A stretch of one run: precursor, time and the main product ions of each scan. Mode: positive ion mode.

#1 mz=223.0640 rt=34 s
62.9487  129 | 73.0648  132 | 84.9599  254 | 137.9643  189 | 140.0764  166 | 143.9883  147 | 155.9749  582 | 176.9812  922 | 177.9562  316 | 181.1231  285 | 199.9964  1000 | 200.9732  262 | 223.0638  731

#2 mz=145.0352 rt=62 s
62.9295  33 | 84.9599  148 | 97.0078  63 | 104.0087  46 | 121.9662  257 | 122.0193  1000 | 126.9554  38

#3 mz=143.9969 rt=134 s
84.9599  1000 | 97.0078  106 | 102.9703  160 | 104.0086  35 | 116.0018  31 | 120.0237  277 | 120.9810  34 | 122.0194  750

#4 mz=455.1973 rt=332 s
121.8904  41 | 181.1835  43 | 317.3281  47 | 365.1186  72 | 382.1373  147 | 438.1733  86 | 439.1750  62 | 455.1980  1000

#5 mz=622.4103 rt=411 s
86.0966  231 | 101.8818  57 | 137.1268  59 | 184.0733  1000 | 196.1691  71 | 227.9355  91 | 246.1743  72 | 283.9604  84 | 285.9618  132 | 456.8804  79 | 512.7102  73 | 543.8173  62

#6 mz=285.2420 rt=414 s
57.0340  163 | 57.0704  846 | 60.0812  112 | 69.0700  109 | 71.0859  454 | 81.0700  184 | 85.1013  214 | 89.0597  129 | 95.0856  272 | 109.0648  101 | 109.1010  173 | 116.9719  110 | 238.8784  132 | 267.2125  167 | 280.1642  122 | 285.2462  1000

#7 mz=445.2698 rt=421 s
98.9842  272 | 155.0103  704 | 183.0420  1000 | 235.1581  50

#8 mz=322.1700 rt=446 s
84.9596  50 | 252.0894  274 | 265.0967  1000 | 266.0995  73 | 276.8537  96 | 322.1689  533

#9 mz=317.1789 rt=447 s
54.9076  68 | 104.8939  66 | 117.9593  111 | 317.1776  1000

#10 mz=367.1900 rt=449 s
116.9720  320 | 116.9846  146 | 131.0001  114 | 143.0005  85 | 145.0164  154 | 157.0158  87 | 158.9951  249 | 170.9954  72 | 173.0111  394 | 174.9903  444 | 177.0054  310 | 181.0523  131 | 185.0112  122 | 187.0264  92 | 189.0058  613 | 191.0215  88 | 199.0260  89 | 203.0223  107 | 285.1362  132 | 303.1469  1000 | 304.9492  70 | 321.1591  481

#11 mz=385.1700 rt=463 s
131.0003  152 | 140.9847  380 | 143.0002  264 | 155.0009  139 | 157.0158  158 | 167.0005  179 | 169.0159  155 | 170.9952  326 | 174.9901  397 | 185.0108  258 | 186.9899  151 | 189.0058  1000 | 191.0000  139 | 191.0366  158 | 197.0105  212 | 203.0210  137 | 205.0160  163 | 209.0105  233 | 211.0260  275 | 215.0210  209 | 223.0270  183 | 385.1672  925

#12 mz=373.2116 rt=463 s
70.9836  22 | 283.2630  102 | 314.1251  33 | 367.0386  32 | 367.0834  30 | 373.2114  1000

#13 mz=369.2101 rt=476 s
56.9653  29 | 60.0813  31 | 63.9241  28 | 95.1336  28 | 212.2170  28 | 285.9108  28 | 324.3254  37 | 343.2629  27 | 344.7084  26 | 369.2104  1000

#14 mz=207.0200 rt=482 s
84.9598  32 | 115.9642  1000 | 116.9725  42 | 133.9747  222 | 156.9910  40 | 165.9911  77 | 184.0017  115

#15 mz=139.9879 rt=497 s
57.9353  165 | 74.0967  59 | 98.9613  98 | 116.9719  1000 | 139.9879  55

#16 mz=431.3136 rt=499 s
89.0598  62 | 311.2944  1000 | 312.2982  132 | 431.3115  232

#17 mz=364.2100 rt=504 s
251.0816  93 | 252.0890  48 | 253.0963  60 | 265.0971  1000 | 266.0999  84 | 364.2149  200

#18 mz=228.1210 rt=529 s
67.0545  62 | 133.9272  75 | 228.1218  1000

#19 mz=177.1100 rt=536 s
69.0739  88 | 83.9087  80 | 87.9627  89 | 88.0219  149 | 89.0600  154 | 94.9000  110 | 103.0962  81 | 119.0490  151 | 135.0661  144 | 135.9267  536 | 136.0875  329 | 153.9371  1000 | 153.9796  110

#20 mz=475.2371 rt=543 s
57.0704  138 | 241.0019  57 | 249.0667  211 | 250.0711  211 | 251.0726  30 | 305.1290  261 | 306.1333  377 | 307.1377  43 | 335.1169  98 | 353.1277  54 | 361.1938  403 | 362.1968  1000 | 363.2005  288 | 415.2036  33 | 418.2610  350 | 419.2623  107

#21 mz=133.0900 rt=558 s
64.9276  181 | 89.0020  1000 | 89.0597  81 | 90.0008  155 | 98.0073  429 | 99.0062  56 | 117.9594  211 | 118.9674  50 | 123.9644  172

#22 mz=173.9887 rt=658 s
70.8980  245 | 118.9675  1000 | 132.0807  573

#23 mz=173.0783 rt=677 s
72.0811  69 | 89.9491  37 | 90.9033  37 | 94.9767  36 | 100.0244  37 | 118.9674  159 | 149.9405  59 | 173.0787  1000

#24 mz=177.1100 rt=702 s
66.0586  93 | 81.0965  101 | 89.0598  1000 | 136.0866  259

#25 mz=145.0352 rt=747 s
55.9349  44 | 62.9295  156 | 84.9598  122 | 90.9476  31 | 97.0077  57 | 103.9556  113 | 104.0088  45 | 118.9675  66 | 121.9662  901 | 122.0193  1000 | 126.9558  78

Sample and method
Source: Mus musculus
Acquired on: Q Exactive
Study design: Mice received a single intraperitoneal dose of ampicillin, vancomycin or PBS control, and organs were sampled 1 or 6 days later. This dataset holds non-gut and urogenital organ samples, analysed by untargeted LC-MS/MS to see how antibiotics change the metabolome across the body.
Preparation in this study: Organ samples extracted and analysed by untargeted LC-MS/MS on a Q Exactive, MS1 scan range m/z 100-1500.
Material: lung
Sex: female
Data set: ABX 3D Mouse Plates 22-28
Tags: 3DMouse
